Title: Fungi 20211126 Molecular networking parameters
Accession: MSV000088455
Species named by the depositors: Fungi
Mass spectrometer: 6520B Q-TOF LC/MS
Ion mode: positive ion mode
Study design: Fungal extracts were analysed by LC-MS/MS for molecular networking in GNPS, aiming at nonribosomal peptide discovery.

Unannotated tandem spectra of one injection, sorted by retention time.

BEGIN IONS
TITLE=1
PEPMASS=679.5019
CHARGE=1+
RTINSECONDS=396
96.079 22
114.089 100
209.161 55
228.155 33
322.243 50
341.239 19
435.323 25
548.406 20
661.484 24
679.497 41
END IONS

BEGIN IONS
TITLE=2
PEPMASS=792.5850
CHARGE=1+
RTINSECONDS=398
114.089 43
209.160 41
228.156 19
322.243 39
435.325 27
548.405 19
661.487 20
774.570 64
775.570 37
792.580 100
END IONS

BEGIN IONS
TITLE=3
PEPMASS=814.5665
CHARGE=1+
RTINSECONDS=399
814.565 100
END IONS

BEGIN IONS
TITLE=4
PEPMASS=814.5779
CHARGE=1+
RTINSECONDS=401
814.575 100
END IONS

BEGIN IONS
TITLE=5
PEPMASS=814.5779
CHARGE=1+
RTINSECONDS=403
814.574 100
END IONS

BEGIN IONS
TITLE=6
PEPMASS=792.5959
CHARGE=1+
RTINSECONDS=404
114.092 43
209.164 40
228.160 18
322.248 42
435.328 29
548.413 20
661.497 23
774.579 64
775.584 35
792.593 100
END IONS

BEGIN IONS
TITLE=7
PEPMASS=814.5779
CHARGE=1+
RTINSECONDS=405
814.577 100
END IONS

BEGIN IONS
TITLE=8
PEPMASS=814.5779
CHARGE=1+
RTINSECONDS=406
116.068 1
814.576 100
END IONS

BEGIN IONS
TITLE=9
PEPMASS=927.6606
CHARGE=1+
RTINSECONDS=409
927.660 100
END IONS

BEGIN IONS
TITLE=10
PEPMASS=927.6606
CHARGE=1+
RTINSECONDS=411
927.657 100
END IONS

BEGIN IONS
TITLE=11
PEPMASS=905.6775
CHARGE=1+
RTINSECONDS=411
114.091 11
209.163 11
322.246 14
435.328 10
548.414 6
774.582 10
887.660 45
888.660 30
889.662 9
905.672 100
END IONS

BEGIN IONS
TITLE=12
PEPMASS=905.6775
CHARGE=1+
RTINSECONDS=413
114.090 11
209.165 12
322.244 13
435.328 11
548.408 7
774.577 10
887.662 47
888.666 30
889.665 9
905.672 100
END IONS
